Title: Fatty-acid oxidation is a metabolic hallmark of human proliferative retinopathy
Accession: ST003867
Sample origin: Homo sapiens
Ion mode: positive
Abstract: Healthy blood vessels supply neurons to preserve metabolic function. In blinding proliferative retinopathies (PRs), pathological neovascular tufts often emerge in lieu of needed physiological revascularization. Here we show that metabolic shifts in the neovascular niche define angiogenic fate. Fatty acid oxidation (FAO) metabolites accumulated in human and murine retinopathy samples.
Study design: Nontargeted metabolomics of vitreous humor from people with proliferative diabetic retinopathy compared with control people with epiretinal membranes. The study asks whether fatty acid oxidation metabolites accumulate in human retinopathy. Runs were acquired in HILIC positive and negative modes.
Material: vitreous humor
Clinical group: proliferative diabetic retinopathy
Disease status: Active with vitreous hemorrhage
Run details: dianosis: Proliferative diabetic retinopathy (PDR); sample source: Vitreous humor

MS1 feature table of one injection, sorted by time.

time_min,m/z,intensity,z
10.50,280.092,1.2e6,1
10.50,296.066,1.1e5,-
10.52,113.107,2.9e5,1
10.55,171.096,1.2e5,-
10.58,214.085,9.9e4,-
10.60,217.107,6.9e5,-
10.67,217.107,6.8e5,-
10.67,125.986,1.5e6,-
10.73,217.107,6.9e5,-
10.78,159.149,1.4e5,-
10.79,260.197,2.4e5,1
10.80,217.107,7.0e5,-
10.80,214.084,1.2e5,-
10.84,114.091,7.6e5,-
10.84,214.085,1.2e5,-
10.84,173.081,1.0e5,-
10.94,217.107,6.7e5,-
10.95,214.084,1.2e5,-
10.95,246.181,3.8e5,1
10.96,182.985,6.0e5,1
10.97,125.986,1.6e6,-
11.03,217.107,7.0e5,-
11.04,205.155,1.1e6,1
11.13,125.986,1.5e6,-
11.15,217.107,6.8e5,-
11.17,214.084,1.1e5,-
11.19,217.107,6.9e5,-
11.22,214.084,1.2e5,-
11.26,125.986,1.5e6,-
11.28,217.107,7.2e5,-
11.30,129.102,3.6e5,1
11.32,100.076,4.1e5,-
11.41,130.086,3.3e5,-
11.41,214.084,1.1e5,-
11.43,214.084,1.1e5,-
11.45,217.107,7.1e5,-
11.45,100.076,4.0e5,-
11.45,84.960,3.6e5,-
11.46,216.085,7.4e5,-
11.46,118.065,6.8e5,-
11.49,149.023,6.7e5,-
11.51,125.986,1.5e6,-
11.53,84.960,4.0e5,-
11.53,173.081,9.3e4,-
11.54,217.107,7.0e5,-
11.56,144.982,7.1e5,-
11.58,214.084,1.1e5,-
11.59,217.107,7.1e5,-
11.60,173.081,9.9e4,-
11.61,125.986,1.4e6,-
11.63,214.085,1.2e5,-
11.64,144.982,7.2e5,-
11.68,179.128,3.4e5,2
11.68,357.250,1.7e5,1
11.72,217.107,6.5e5,-
11.73,125.986,1.4e6,-
11.73,182.985,8.4e5,-
11.81,125.986,1.4e6,-
11.81,214.084,1.3e5,-
11.87,217.107,8.0e5,-
11.87,149.023,7.4e5,-
11.87,184.073,1.3e5,-
11.87,214.084,1.3e5,-
11.97,217.107,7.2e5,-
11.97,173.081,1.0e5,-
11.97,125.986,1.4e6,-
11.99,167.013,7.8e5,-
12.09,125.986,1.4e6,-
12.13,214.094,1.3e5,-
12.16,217.107,6.9e5,-
12.26,125.986,1.3e6,-
12.26,217.107,6.8e5,-
12.27,141.959,9.8e5,-
12.31,214.084,1.6e5,-
12.32,149.023,6.5e5,-
12.32,163.133,5.1e5,-
12.33,125.986,1.3e6,-
12.34,114.091,7.3e5,-
12.34,217.107,7.2e5,-
12.36,125.986,1.3e6,-
12.40,214.084,1.1e5,-
12.41,173.081,1.1e5,-
12.46,125.986,1.3e6,-
12.48,125.986,1.4e6,-
12.48,100.076,4.2e5,-
12.50,141.000,1.1e6,-
12.52,214.084,1.4e5,-
12.53,125.986,1.4e6,-
12.54,141.000,1.1e6,-
12.54,84.960,3.9e5,-
12.66,217.107,7.0e5,-
12.73,141.959,1.2e6,-
12.73,173.081,1.1e5,-
12.74,125.986,1.4e6,-
12.76,217.107,6.8e5,-
12.76,214.084,1.2e5,-
12.83,217.107,7.1e5,-
12.93,141.959,1.3e6,-
12.99,173.081,9.3e4,-
13.01,214.084,1.6e5,-
